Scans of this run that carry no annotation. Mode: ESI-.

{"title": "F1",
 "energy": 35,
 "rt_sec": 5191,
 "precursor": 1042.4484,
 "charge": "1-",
 "ions": [[489.174, 20], [507.545, 17], [525.322, 40], [542.100, 100], [543.149, 87], [587.711, 14], [748.555, 15], [749.342, 16], [767.312, 21], [783.330, 21], [784.351, 74], [785.357, 84], [800.436, 54], [801.202, 78], [881.345, 14], [999.676, 29], [1023.802, 20], [1025.440, 35]]}

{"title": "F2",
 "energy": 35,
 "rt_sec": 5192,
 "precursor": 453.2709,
 "ions": [[174.952, 6], [255.257, 4], [271.280, 1], [355.290, 3], [399.263, 2], [407.344, 100], [407.949, 1], [409.271, 1], [435.171, 4]]}

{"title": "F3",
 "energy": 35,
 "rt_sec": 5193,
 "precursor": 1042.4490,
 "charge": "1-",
 "ions": [[407.941, 15], [488.349, 41], [506.123, 50], [507.380, 16], [524.261, 39], [525.244, 15], [542.249, 95], [543.271, 31], [740.563, 20], [741.481, 17], [746.448, 15], [783.669, 39], [784.440, 100], [785.338, 40], [800.203, 55], [801.233, 20], [998.734, 27], [999.613, 15]]}

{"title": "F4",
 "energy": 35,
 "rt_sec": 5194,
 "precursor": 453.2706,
 "ions": [[175.064, 4], [339.246, 1], [355.229, 2], [407.351, 100], [409.300, 2], [435.044, 5]]}

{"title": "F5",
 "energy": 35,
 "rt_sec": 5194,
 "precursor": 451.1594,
 "ions": [[301.215, 18], [315.080, 5], [329.283, 7], [335.308, 10], [343.217, 11], [361.308, 5], [371.265, 15], [373.116, 81], [379.212, 18], [389.461, 11], [391.395, 7], [403.197, 6], [405.370, 20], [407.081, 19], [415.069, 9], [432.429, 11], [433.086, 100], [434.019, 15]]}

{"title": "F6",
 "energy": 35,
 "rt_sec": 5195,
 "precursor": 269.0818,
 "ions": [[195.077, 2], [197.142, 5], [201.041, 40], [210.089, 5], [214.087, 63], [215.043, 6], [223.193, 16], [225.067, 37], [226.108, 4], [227.102, 3], [239.039, 4], [241.122, 8], [250.246, 5], [251.148, 30], [253.268, 13], [254.117, 100], [255.050, 2], [265.203, 5]]}

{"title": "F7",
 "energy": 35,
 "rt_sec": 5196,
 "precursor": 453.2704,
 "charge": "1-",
 "ions": [[174.945, 5], [255.299, 5], [271.331, 2], [407.354, 100], [409.357, 1], [435.240, 6]]}

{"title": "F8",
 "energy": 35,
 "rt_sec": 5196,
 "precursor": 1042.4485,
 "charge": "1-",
 "ions": [[506.205, 48], [526.435, 37], [542.203, 49], [543.305, 58], [544.177, 40], [566.246, 28], [741.435, 92], [742.350, 27], [784.403, 97], [785.187, 77], [786.353, 100], [800.196, 37], [801.127, 50], [802.423, 49], [905.346, 34], [924.557, 56], [999.724, 74], [1026.026, 42]]}

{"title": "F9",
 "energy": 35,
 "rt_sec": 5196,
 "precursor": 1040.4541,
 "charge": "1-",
 "ions": [[470.230, 24], [488.596, 13], [522.047, 19], [540.292, 100], [676.290, 28], [692.116, 17], [710.021, 20], [736.672, 15], [738.562, 14], [746.514, 46], [764.298, 14], [782.094, 57], [798.147, 23], [918.621, 15], [920.386, 13], [960.418, 19], [1022.095, 40], [1022.952, 19]]}

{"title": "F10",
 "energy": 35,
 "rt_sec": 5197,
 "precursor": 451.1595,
 "ions": [[329.341, 16], [331.263, 15], [333.082, 11], [341.069, 12], [343.154, 14], [371.262, 12], [373.046, 84], [379.308, 21], [389.319, 14], [391.317, 19], [404.700, 9], [405.460, 34], [407.194, 29], [415.452, 9], [418.798, 10], [432.373, 26], [433.072, 100], [434.119, 16]]}

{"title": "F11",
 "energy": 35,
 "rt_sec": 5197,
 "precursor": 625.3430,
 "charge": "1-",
 "ions": [[241.236, 7], [329.288, 8], [341.116, 11], [363.384, 8], [394.407, 11], [461.402, 8], [465.442, 8], [473.701, 8], [487.173, 13], [496.542, 11], [505.018, 10], [539.657, 11], [578.070, 14], [579.406, 100], [581.237, 12], [586.936, 8], [606.777, 25], [607.685, 18]]}

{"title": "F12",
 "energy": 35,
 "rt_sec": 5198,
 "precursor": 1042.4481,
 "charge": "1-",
 "ions": [[462.237, 10], [488.259, 12], [524.466, 31], [525.436, 12], [542.224, 54], [543.205, 35], [741.548, 24], [757.384, 11], [782.396, 21], [784.298, 38], [785.347, 100], [786.505, 29], [800.369, 19], [801.404, 38], [802.236, 14], [989.483, 9], [999.346, 17], [1000.292, 24]]}

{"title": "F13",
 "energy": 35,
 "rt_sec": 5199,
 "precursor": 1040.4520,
 "ions": [[533.215, 6], [540.257, 71], [638.347, 6], [702.542, 7], [751.954, 9], [754.464, 14], [780.317, 16], [782.440, 100], [798.129, 32], [826.236, 15], [856.535, 6], [858.666, 13], [880.521, 13], [922.380, 13], [937.157, 23], [996.517, 9], [1004.455, 14], [1022.038, 11]]}

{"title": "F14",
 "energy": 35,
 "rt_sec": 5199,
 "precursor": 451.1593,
 "ions": [[319.343, 7], [331.356, 8], [335.265, 13], [343.323, 10], [347.297, 10], [359.291, 11], [361.077, 10], [371.239, 9], [373.138, 100], [379.267, 16], [389.384, 7], [391.413, 14], [405.476, 21], [407.298, 15], [415.315, 10], [432.154, 8], [433.022, 98], [434.020, 11]]}

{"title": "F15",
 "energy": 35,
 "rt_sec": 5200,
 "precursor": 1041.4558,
 "ions": [[385.126, 27], [437.122, 22], [540.575, 23], [616.470, 31], [738.996, 25], [744.846, 30], [763.477, 23], [765.321, 48], [780.445, 36], [781.693, 91], [782.742, 45], [798.218, 28], [930.875, 35], [972.222, 100], [989.386, 55], [996.877, 25], [997.879, 31], [1023.015, 26]]}

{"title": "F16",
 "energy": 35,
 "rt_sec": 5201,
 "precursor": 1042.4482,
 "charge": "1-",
 "ions": [[506.282, 15], [507.376, 14], [524.265, 14], [525.227, 16], [542.254, 41], [543.368, 61], [741.270, 21], [750.400, 13], [757.320, 19], [783.114, 17], [784.324, 84], [785.238, 100], [786.228, 63], [800.331, 18], [801.302, 64], [802.382, 38], [1016.380, 14], [1026.548, 34]]}

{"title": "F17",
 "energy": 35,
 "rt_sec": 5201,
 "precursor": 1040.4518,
 "ions": [[452.238, 26], [504.366, 20], [522.288, 15], [540.221, 91], [619.557, 13], [674.562, 13], [727.361, 14], [754.491, 56], [764.241, 16], [782.375, 100], [798.152, 22], [911.345, 24], [936.380, 13], [960.330, 15], [971.120, 28], [986.404, 22], [996.853, 19], [1022.418, 71]]}

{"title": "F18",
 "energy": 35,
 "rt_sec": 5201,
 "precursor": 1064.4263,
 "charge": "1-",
 "ions": [[438.400, 11], [546.149, 22], [564.307, 100], [610.246, 9], [654.397, 12], [733.505, 20], [757.939, 17], [762.398, 18], [770.281, 20], [806.246, 61], [822.059, 47], [883.248, 11], [936.130, 27], [947.786, 9], [1003.385, 8], [1004.300, 15], [1007.766, 8], [1010.322, 19]]}

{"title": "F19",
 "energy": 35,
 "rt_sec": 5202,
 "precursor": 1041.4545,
 "ions": [[309.123, 33], [383.339, 22], [408.346, 20], [507.210, 34], [540.422, 20], [541.334, 59], [729.656, 28], [782.640, 60], [783.365, 100], [865.033, 37], [956.345, 30], [961.677, 46], [995.404, 26], [997.745, 60], [1013.573, 21], [1020.995, 81], [1022.478, 40], [1023.801, 37]]}

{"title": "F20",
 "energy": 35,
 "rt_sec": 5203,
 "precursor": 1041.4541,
 "ions": [[486.145, 21], [540.170, 21], [541.464, 21], [545.684, 10], [549.594, 40], [634.659, 24], [640.202, 18], [726.412, 13], [754.330, 52], [755.121, 21], [760.927, 10], [767.434, 24], [782.504, 100], [806.574, 16], [972.149, 25], [996.708, 51], [1004.130, 18], [1022.493, 38]]}

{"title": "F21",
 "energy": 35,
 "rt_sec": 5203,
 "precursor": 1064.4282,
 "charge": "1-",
 "ions": [[398.924, 7], [510.175, 20], [528.482, 10], [546.315, 12], [564.189, 83], [589.761, 8], [676.200, 11], [770.467, 7], [804.168, 14], [806.255, 100], [822.296, 19], [880.265, 9], [884.796, 9], [942.366, 7], [1003.535, 8], [1020.801, 13], [1028.262, 7], [1046.314, 12]]}

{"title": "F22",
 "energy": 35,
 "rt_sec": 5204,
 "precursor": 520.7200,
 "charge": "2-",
 "ions": [[270.756, 15], [406.953, 10], [432.711, 9], [433.391, 100], [471.860, 8], [474.219, 39], [475.458, 9], [476.524, 11], [477.377, 11], [480.977, 7], [499.045, 8], [499.687, 8], [502.536, 75], [503.535, 24], [506.395, 9], [511.898, 22], [535.291, 16], [542.309, 8]]}

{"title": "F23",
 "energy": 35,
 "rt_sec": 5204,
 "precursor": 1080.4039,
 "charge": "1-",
 "ions": [[346.132, 14], [349.031, 14], [398.275, 14], [526.325, 17], [529.328, 15], [580.319, 59], [749.951, 16], [784.327, 15], [790.525, 13], [822.634, 42], [951.513, 24], [1000.644, 18], [1012.812, 16], [1035.717, 16], [1036.468, 35], [1044.357, 36], [1052.237, 20], [1062.303, 100]]}

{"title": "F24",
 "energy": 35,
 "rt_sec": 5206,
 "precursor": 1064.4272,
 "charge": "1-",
 "ions": [[467.916, 14], [528.211, 24], [546.050, 35], [564.213, 67], [630.547, 18], [762.653, 17], [804.166, 51], [806.453, 100], [822.621, 33], [830.744, 18], [836.492, 18], [892.708, 14], [909.662, 16], [928.524, 20], [1010.619, 13], [1020.474, 16], [1028.760, 39], [1046.450, 23]]}

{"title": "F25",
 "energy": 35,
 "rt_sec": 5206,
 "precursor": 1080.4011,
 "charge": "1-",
 "ions": [[415.150, 26], [457.463, 18], [526.068, 42], [544.523, 37], [742.345, 22], [786.390, 46], [803.527, 16], [822.217, 28], [825.299, 19], [951.310, 16], [984.501, 25], [992.423, 14], [1013.630, 28], [1036.317, 62], [1044.094, 53], [1044.746, 21], [1062.321, 100], [1062.994, 39]]}

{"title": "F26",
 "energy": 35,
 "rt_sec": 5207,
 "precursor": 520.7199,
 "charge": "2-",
 "ions": [[152.997, 8], [270.220, 9], [293.186, 6], [407.023, 11], [433.288, 100], [444.842, 10], [456.283, 5], [471.795, 7], [474.209, 34], [475.612, 9], [476.470, 10], [502.635, 35], [503.551, 11], [504.503, 9], [505.645, 18], [511.914, 6], [535.550, 6], [542.247, 6]]}

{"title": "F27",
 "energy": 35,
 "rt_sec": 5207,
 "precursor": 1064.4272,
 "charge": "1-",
 "ions": [[528.050, 11], [546.222, 22], [547.212, 26], [563.253, 11], [564.208, 14], [565.277, 100], [668.377, 14], [719.419, 19], [756.471, 21], [804.373, 18], [805.509, 31], [806.821, 47], [822.901, 30], [823.819, 12], [935.500, 23], [969.448, 13], [1021.575, 34], [1047.465, 47]]}

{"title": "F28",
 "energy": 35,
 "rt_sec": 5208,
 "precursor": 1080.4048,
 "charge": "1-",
 "ions": [[509.445, 38], [526.120, 29], [535.652, 79], [561.894, 31], [580.274, 100], [770.459, 26], [777.943, 23], [820.311, 25], [822.381, 51], [838.015, 29], [915.516, 23], [957.864, 41], [974.719, 24], [1026.424, 32], [1036.637, 56], [1044.214, 29], [1061.216, 44], [1062.522, 82]]}

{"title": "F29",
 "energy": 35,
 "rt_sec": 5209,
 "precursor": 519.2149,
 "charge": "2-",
 "ions": [[153.086, 12], [252.726, 14], [270.605, 11], [293.408, 11], [432.893, 26], [433.493, 100], [437.753, 16], [447.466, 10], [471.990, 13], [474.314, 47], [476.442, 20], [493.979, 21], [499.157, 25], [502.510, 63], [503.483, 40], [504.457, 14], [511.397, 18], [512.084, 18]]}

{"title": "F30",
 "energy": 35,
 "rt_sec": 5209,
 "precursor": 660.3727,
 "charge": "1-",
 "ions": [[222.854, 11], [279.313, 40], [394.410, 13], [407.069, 12], [416.209, 18], [417.461, 13], [474.215, 38], [505.908, 46], [513.711, 45], [561.340, 11], [575.836, 22], [581.244, 18], [614.415, 57], [615.332, 27], [616.598, 65], [642.458, 83], [643.497, 14], [644.755, 100]]}

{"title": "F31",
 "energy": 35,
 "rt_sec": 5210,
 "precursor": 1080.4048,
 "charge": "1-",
 "ions": [[327.983, 33], [425.261, 35], [521.331, 53], [545.351, 40], [590.303, 34], [658.519, 28], [722.211, 28], [787.297, 30], [823.207, 100], [930.395, 76], [995.801, 54], [1001.481, 36], [1019.639, 84], [1022.413, 41], [1037.597, 52], [1045.471, 95], [1059.443, 60], [1062.705, 30]]}

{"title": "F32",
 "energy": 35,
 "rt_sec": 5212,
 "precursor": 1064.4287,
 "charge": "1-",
 "ions": [[486.471, 23], [546.300, 24], [564.375, 34], [565.455, 34], [707.572, 24], [763.721, 34], [769.411, 34], [771.447, 58], [806.923, 33], [807.534, 69], [823.411, 100], [855.486, 24], [869.334, 44], [930.529, 31], [993.522, 29], [1003.156, 29], [1021.754, 37], [1047.561, 97]]}

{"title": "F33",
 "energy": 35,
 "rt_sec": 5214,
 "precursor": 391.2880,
 "ions": [[255.201, 2], [275.190, 7], [277.199, 18], [279.207, 3], [299.306, 10], [327.291, 5], [343.741, 2], [345.290, 32], [347.184, 6], [355.388, 6], [361.334, 2], [363.205, 4], [364.081, 4], [364.738, 4], [371.262, 3], [373.324, 100], [374.446, 11], [377.232, 7]]}

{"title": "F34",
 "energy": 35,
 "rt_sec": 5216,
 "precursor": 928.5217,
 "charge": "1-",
 "ions": [[308.227, 11], [433.092, 31], [540.242, 17], [544.279, 11], [560.720, 20], [563.221, 15], [572.396, 12], [629.232, 16], [653.791, 57], [660.402, 26], [676.152, 26], [699.523, 14], [729.429, 14], [768.541, 26], [777.511, 100], [799.299, 33], [884.291, 67], [910.591, 21]]}

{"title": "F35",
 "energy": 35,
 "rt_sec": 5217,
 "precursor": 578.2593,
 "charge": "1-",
 "ions": [[269.181, 31], [292.878, 25], [335.243, 16], [339.109, 51], [381.406, 21], [437.335, 25], [504.388, 18], [516.712, 25], [518.427, 41], [522.490, 25], [532.317, 40], [534.086, 100], [535.532, 46], [558.928, 30], [559.731, 34], [560.376, 41], [561.497, 67], [563.305, 49]]}

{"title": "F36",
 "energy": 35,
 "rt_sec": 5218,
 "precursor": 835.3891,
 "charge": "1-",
 "ions": [[375.281, 8], [376.420, 10], [457.974, 8], [488.521, 18], [511.037, 10], [597.495, 12], [709.572, 9], [728.584, 9], [775.770, 9], [788.596, 100], [789.650, 81], [790.581, 11], [798.994, 11], [803.418, 13], [804.854, 14], [813.552, 17], [816.838, 42], [817.583, 24]]}

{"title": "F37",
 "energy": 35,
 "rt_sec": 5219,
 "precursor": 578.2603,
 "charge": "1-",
 "ions": [[285.155, 38], [296.133, 26], [324.830, 15], [429.688, 15], [444.386, 14], [457.112, 15], [495.566, 14], [510.355, 28], [516.228, 19], [517.337, 19], [518.309, 34], [532.468, 47], [534.614, 33], [535.491, 43], [537.438, 21], [548.316, 18], [560.541, 100], [561.370, 27]]}

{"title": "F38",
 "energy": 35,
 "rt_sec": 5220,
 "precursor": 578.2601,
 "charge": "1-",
 "ions": [[296.263, 40], [307.187, 38], [313.280, 31], [329.400, 31], [338.374, 24], [400.345, 32], [423.944, 24], [464.148, 33], [493.079, 29], [518.448, 81], [532.399, 98], [533.738, 70], [534.539, 100], [535.503, 65], [546.342, 37], [560.412, 61], [561.694, 22], [563.436, 60]]}

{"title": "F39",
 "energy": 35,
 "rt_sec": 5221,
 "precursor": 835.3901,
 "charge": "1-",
 "ions": [[376.235, 9], [473.036, 9], [486.463, 9], [552.764, 10], [655.595, 10], [661.380, 9], [674.424, 8], [706.039, 16], [729.420, 13], [774.642, 16], [788.478, 100], [789.428, 13], [790.928, 41], [802.508, 13], [812.959, 17], [816.409, 24], [817.173, 10], [817.885, 14]]}

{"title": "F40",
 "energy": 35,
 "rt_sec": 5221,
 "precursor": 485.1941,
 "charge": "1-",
 "ions": [[174.968, 100], [209.112, 12], [283.308, 11], [311.311, 18], [313.329, 33], [329.394, 10], [337.344, 11], [339.296, 78], [355.317, 69], [357.314, 21], [369.313, 14], [381.185, 13], [399.097, 57], [417.244, 44], [421.412, 14], [454.445, 11], [467.519, 10], [469.428, 16]]}

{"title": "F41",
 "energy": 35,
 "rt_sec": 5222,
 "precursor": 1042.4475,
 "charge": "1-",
 "ions": [[488.109, 22], [506.401, 14], [524.255, 20], [540.416, 17], [541.531, 14], [542.298, 87], [740.493, 53], [746.466, 16], [748.396, 11], [756.565, 8], [782.320, 21], [783.689, 27], [784.392, 100], [798.135, 10], [799.184, 9], [800.394, 83], [998.380, 42], [1024.468, 15]]}

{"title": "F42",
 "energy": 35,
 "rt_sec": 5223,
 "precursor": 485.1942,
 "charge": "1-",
 "ions": [[175.045, 100], [273.265, 13], [280.258, 9], [299.193, 11], [311.201, 10], [313.220, 43], [329.273, 9], [337.248, 12], [339.268, 79], [355.175, 80], [357.231, 25], [369.233, 15], [381.234, 11], [399.039, 91], [417.273, 57], [454.438, 12], [469.363, 24], [470.326, 16]]}

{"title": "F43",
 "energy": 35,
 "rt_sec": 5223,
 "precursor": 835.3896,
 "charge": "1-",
 "ions": [[375.461, 43], [427.669, 18], [491.109, 16], [503.426, 14], [543.098, 21], [629.003, 28], [698.203, 34], [730.627, 21], [745.660, 18], [775.732, 22], [788.672, 100], [789.687, 43], [790.836, 40], [791.607, 25], [802.437, 16], [807.159, 39], [814.961, 22], [817.124, 18]]}

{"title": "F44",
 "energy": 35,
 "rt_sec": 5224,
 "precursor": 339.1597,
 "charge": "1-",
 "ions": [[182.103, 2], [183.006, 1], [196.143, 2], [206.995, 3], [209.176, 1], [224.147, 1], [251.234, 1], [253.220, 1], [267.242, 22], [283.235, 1], [293.334, 2], [295.187, 100], [311.180, 29], [321.339, 4]]}

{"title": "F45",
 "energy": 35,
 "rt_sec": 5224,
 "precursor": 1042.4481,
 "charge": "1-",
 "ions": [[488.287, 13], [506.202, 16], [522.992, 18], [524.201, 20], [540.394, 10], [541.165, 12], [542.318, 54], [704.350, 10], [739.647, 14], [740.480, 38], [746.383, 9], [783.225, 44], [784.285, 100], [799.830, 21], [800.503, 58], [998.543, 40], [1023.992, 11], [1024.682, 12]]}

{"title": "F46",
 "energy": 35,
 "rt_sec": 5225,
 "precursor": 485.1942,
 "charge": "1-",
 "ions": [[174.942, 100], [269.244, 7], [273.181, 9], [283.261, 7], [295.158, 6], [311.316, 13], [313.187, 35], [329.238, 12], [337.268, 8], [339.305, 62], [355.309, 80], [357.304, 24], [369.244, 13], [381.205, 12], [399.111, 60], [416.505, 9], [417.130, 41], [469.396, 6]]}

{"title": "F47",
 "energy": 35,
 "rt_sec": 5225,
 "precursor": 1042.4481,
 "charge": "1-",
 "ions": [[524.079, 19], [525.196, 13], [542.158, 61], [543.245, 45], [686.891, 10], [705.594, 9], [740.593, 26], [741.467, 31], [756.368, 17], [783.338, 9], [784.412, 73], [785.273, 100], [800.334, 51], [801.367, 58], [999.299, 15], [1024.663, 12], [1025.376, 12], [1028.135, 10]]}

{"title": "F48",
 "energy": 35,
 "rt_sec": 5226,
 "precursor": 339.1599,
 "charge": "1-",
 "ions": [[182.151, 2], [196.193, 1], [207.155, 4], [209.075, 1], [224.214, 1], [253.065, 2], [265.230, 1], [267.196, 21], [293.289, 1], [295.176, 100], [311.193, 27], [321.251, 4], [323.235, 1]]}

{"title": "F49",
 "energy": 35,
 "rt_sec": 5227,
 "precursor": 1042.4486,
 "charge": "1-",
 "ions": [[444.227, 7], [506.266, 9], [524.222, 13], [542.179, 75], [665.294, 7], [704.446, 10], [720.132, 8], [738.309, 9], [740.362, 58], [748.401, 7], [756.394, 10], [782.207, 22], [784.237, 100], [800.392, 64], [962.881, 8], [980.309, 8], [998.324, 51], [1024.248, 11]]}

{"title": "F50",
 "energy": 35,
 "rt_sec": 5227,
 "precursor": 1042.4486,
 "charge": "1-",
 "ions": [[377.998, 14], [488.135, 18], [489.212, 13], [506.251, 20], [524.119, 13], [542.193, 83], [543.273, 52], [599.374, 10], [740.495, 34], [741.391, 34], [782.246, 13], [784.347, 82], [785.313, 100], [800.396, 66], [801.405, 83], [998.657, 19], [999.640, 38], [1025.553, 14]]}

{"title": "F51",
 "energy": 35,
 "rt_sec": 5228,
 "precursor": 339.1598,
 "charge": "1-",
 "ions": [[182.100, 2], [196.135, 1], [207.145, 3], [209.153, 2], [210.097, 1], [223.097, 1], [224.174, 3], [253.268, 1], [267.253, 19], [283.277, 1], [295.162, 100], [311.277, 28], [321.388, 4]]}

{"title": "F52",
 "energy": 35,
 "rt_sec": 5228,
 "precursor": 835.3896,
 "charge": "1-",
 "ions": [[299.317, 8], [376.834, 8], [443.431, 9], [487.140, 9], [503.417, 8], [505.730, 9], [537.639, 15], [546.229, 8], [573.652, 8], [587.254, 9], [634.239, 10], [651.154, 8], [687.369, 11], [691.588, 13], [743.920, 9], [789.701, 16], [790.716, 100], [791.958, 11]]}

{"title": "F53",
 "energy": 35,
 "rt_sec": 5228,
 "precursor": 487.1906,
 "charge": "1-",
 "ions": [[174.975, 100], [175.919, 12], [273.205, 7], [301.290, 7], [311.324, 8], [313.248, 28], [314.091, 11], [329.290, 9], [339.197, 55], [340.275, 12], [355.242, 67], [356.180, 17], [357.284, 19], [369.185, 11], [398.936, 43], [400.033, 19], [417.147, 31], [418.138, 8]]}

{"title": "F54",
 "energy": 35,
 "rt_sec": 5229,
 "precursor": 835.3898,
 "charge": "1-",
 "ions": [[254.218, 14], [375.319, 41], [543.583, 68], [581.360, 29], [607.637, 17], [639.791, 20], [657.339, 19], [698.101, 18], [702.458, 14], [715.210, 19], [744.858, 14], [751.030, 21], [774.492, 22], [789.550, 21], [790.717, 100], [793.048, 39], [805.053, 30], [817.338, 24]]}

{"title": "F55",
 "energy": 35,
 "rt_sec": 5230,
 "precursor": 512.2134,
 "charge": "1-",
 "ions": [[209.900, 5], [244.177, 7], [258.182, 7], [280.980, 11], [347.911, 5], [371.981, 20], [405.924, 10], [414.242, 5], [423.909, 6], [425.385, 15], [438.732, 8], [450.366, 24], [452.132, 100], [453.318, 36], [466.228, 6], [468.517, 22], [485.320, 14], [498.234, 12]]}

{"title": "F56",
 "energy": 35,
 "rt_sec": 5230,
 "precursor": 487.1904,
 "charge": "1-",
 "ions": [[175.000, 100], [209.019, 9], [283.300, 9], [311.219, 12], [313.249, 29], [337.390, 8], [339.210, 55], [340.227, 18], [355.235, 49], [356.270, 18], [357.343, 17], [369.130, 10], [381.166, 8], [399.090, 46], [400.144, 23], [401.008, 9], [417.093, 43], [418.076, 13]]}

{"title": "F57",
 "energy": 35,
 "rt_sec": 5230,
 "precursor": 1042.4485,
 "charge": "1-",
 "ions": [[377.117, 11], [448.804, 13], [488.369, 14], [524.075, 12], [542.272, 57], [543.208, 37], [740.242, 11], [741.488, 23], [746.586, 12], [754.312, 11], [783.444, 14], [784.307, 60], [785.376, 100], [800.222, 62], [801.526, 52], [999.457, 24], [1006.874, 21], [1025.460, 17]]}

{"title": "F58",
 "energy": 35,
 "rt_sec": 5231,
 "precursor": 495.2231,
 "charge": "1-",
 "ions": [[208.979, 8], [297.218, 12], [312.378, 9], [367.376, 14], [404.496, 9], [407.195, 18], [411.175, 7], [419.346, 16], [431.081, 100], [433.291, 9], [450.941, 41], [451.758, 26], [461.383, 7], [467.081, 9], [476.343, 24], [477.362, 58], [479.075, 14], [480.041, 20]]}

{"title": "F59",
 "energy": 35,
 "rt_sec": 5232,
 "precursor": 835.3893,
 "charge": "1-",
 "ions": [[332.284, 23], [471.299, 20], [474.534, 35], [506.296, 33], [534.136, 20], [647.434, 28], [658.404, 24], [698.528, 36], [715.667, 19], [740.296, 45], [775.694, 52], [777.448, 27], [782.003, 17], [789.662, 28], [790.668, 100], [792.016, 48], [800.371, 25], [817.251, 27]]}

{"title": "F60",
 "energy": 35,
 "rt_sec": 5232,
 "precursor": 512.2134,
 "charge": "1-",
 "ions": [[210.003, 52], [301.176, 57], [306.096, 23], [336.277, 31], [394.367, 39], [419.294, 54], [420.181, 29], [425.676, 21], [449.285, 80], [450.394, 44], [451.805, 29], [454.090, 23], [466.414, 29], [468.179, 22], [476.404, 63], [485.583, 39], [493.131, 100], [494.466, 63]]}

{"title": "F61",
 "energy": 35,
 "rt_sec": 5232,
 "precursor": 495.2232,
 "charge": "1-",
 "ions": [[268.128, 11], [307.046, 11], [313.274, 8], [339.381, 19], [393.184, 10], [402.167, 9], [407.317, 13], [419.350, 15], [431.086, 99], [435.378, 15], [447.398, 15], [449.444, 80], [451.465, 15], [457.381, 35], [463.149, 48], [477.437, 100], [478.408, 11], [479.352, 12]]}

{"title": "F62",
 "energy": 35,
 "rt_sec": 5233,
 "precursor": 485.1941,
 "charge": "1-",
 "ions": [[174.923, 100], [273.233, 12], [299.276, 7], [311.197, 8], [313.263, 29], [314.393, 9], [329.180, 9], [338.354, 9], [339.300, 63], [340.278, 17], [355.212, 61], [356.316, 17], [357.373, 26], [369.217, 14], [399.135, 60], [400.100, 18], [417.039, 36], [418.189, 22]]}

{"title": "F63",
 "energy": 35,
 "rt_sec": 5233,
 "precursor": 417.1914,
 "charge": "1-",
 "ions": [[297.265, 34], [298.248, 79], [300.200, 42], [312.378, 18], [314.295, 10], [329.215, 10], [330.310, 12], [340.149, 9], [355.256, 10], [356.245, 51], [357.175, 14], [358.181, 18], [372.217, 17], [374.430, 39], [382.378, 15], [388.400, 7], [400.061, 100], [400.939, 7]]}

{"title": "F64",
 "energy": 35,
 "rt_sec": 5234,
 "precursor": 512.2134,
 "ions": [[209.905, 58], [231.157, 19], [240.021, 50], [250.162, 43], [271.905, 45], [300.203, 20], [394.331, 24], [408.416, 36], [410.491, 43], [425.343, 47], [440.690, 55], [450.222, 17], [465.809, 100], [482.203, 37], [483.842, 43], [493.359, 43], [495.063, 34], [498.110, 26]]}

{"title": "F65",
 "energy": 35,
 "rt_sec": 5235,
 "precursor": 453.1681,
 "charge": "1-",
 "ions": [[175.030, 100], [189.053, 2], [299.084, 2], [311.301, 3], [313.261, 7], [329.204, 2], [337.286, 3], [339.272, 14], [355.297, 39], [357.354, 9], [369.408, 2], [381.221, 5], [398.492, 2], [399.158, 15], [407.414, 73], [409.347, 2], [417.280, 10], [434.931, 2]]}

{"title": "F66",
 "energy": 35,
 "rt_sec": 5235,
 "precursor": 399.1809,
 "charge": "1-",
 "ions": [[189.242, 2], [209.062, 7], [297.259, 3], [307.244, 2], [309.318, 3], [311.253, 4], [313.290, 3], [325.237, 3], [327.144, 9], [337.341, 6], [339.227, 12], [343.406, 2], [353.349, 7], [355.310, 100], [369.261, 3], [371.345, 3], [381.176, 7], [381.987, 3]]}

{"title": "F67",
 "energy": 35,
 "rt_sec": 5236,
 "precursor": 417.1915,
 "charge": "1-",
 "ions": [[297.170, 61], [298.303, 92], [299.305, 20], [300.310, 100], [313.745, 9], [326.341, 10], [330.285, 12], [338.290, 14], [340.345, 12], [355.361, 10], [356.252, 53], [357.171, 18], [358.316, 37], [372.261, 14], [373.769, 21], [374.432, 50], [390.263, 17], [400.211, 56]]}

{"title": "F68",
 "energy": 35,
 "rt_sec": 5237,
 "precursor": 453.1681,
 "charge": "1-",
 "ions": [[175.030, 100], [255.188, 3], [299.365, 2], [311.198, 4], [313.199, 5], [325.305, 2], [337.237, 3], [339.272, 14], [355.237, 43], [357.301, 8], [369.383, 4], [371.399, 2], [373.285, 2], [381.226, 3], [399.021, 24], [407.317, 63], [417.232, 10], [435.206, 4]]}

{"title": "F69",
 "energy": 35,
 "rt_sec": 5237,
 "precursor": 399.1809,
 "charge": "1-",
 "ions": [[181.036, 1], [209.099, 4], [267.237, 1], [295.154, 3], [297.318, 2], [299.244, 3], [311.244, 4], [325.310, 4], [327.325, 7], [337.277, 4], [339.197, 11], [353.292, 4], [355.240, 100], [364.033, 1], [369.276, 5], [371.297, 3], [372.921, 1], [381.343, 10]]}

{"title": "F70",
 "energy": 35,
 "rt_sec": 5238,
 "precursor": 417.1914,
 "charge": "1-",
 "ions": [[274.330, 21], [297.225, 72], [298.262, 98], [299.331, 88], [300.298, 100], [313.335, 13], [314.308, 18], [330.225, 18], [340.283, 17], [344.251, 12], [355.225, 12], [356.219, 62], [357.364, 16], [358.209, 14], [372.186, 30], [374.444, 60], [400.283, 64], [403.255, 11]]}

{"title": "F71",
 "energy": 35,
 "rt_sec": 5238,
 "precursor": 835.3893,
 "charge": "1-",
 "ions": [[265.079, 18], [468.432, 27], [605.497, 48], [628.578, 50], [642.504, 41], [676.307, 33], [680.591, 28], [698.774, 38], [708.691, 96], [718.590, 43], [731.296, 34], [764.294, 46], [781.293, 33], [790.367, 48], [791.833, 24], [793.472, 42], [818.332, 100], [819.230, 49]]}

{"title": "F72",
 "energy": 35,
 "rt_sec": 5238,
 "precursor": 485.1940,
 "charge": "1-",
 "ions": [[175.035, 100], [176.091, 14], [209.041, 12], [311.305, 11], [313.389, 21], [338.143, 11], [339.250, 34], [340.198, 55], [355.284, 48], [356.312, 26], [357.280, 18], [358.237, 11], [398.989, 56], [400.126, 37], [413.278, 14], [417.175, 39], [418.119, 21], [470.397, 12]]}

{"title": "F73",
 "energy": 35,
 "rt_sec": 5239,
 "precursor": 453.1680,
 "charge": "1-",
 "ions": [[174.970, 100], [273.241, 2], [283.295, 2], [299.342, 3], [311.353, 3], [313.208, 5], [325.177, 3], [329.186, 2], [337.337, 4], [339.201, 14], [355.265, 35], [357.249, 6], [369.220, 2], [373.330, 2], [381.260, 4], [399.091, 26], [407.304, 48], [417.060, 8]]}

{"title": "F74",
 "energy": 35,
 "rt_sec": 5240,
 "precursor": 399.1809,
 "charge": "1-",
 "ions": [[178.788, 1], [209.124, 9], [233.256, 2], [295.176, 3], [297.141, 4], [311.184, 4], [325.383, 10], [327.236, 8], [337.274, 7], [339.327, 13], [343.286, 2], [353.237, 4], [355.237, 100], [363.327, 2], [369.244, 10], [371.232, 2], [381.287, 12], [382.070, 2]]}

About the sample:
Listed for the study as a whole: Petroselinum crispum, blank sample
Mass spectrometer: LTQ-FT (Thermo Fisher Scientific)
Run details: treatment: cultivation shelf grown, 34S labeled; cultivar: Paramount; tissue: root
Project: LC-MS analysis of parsley
Accession: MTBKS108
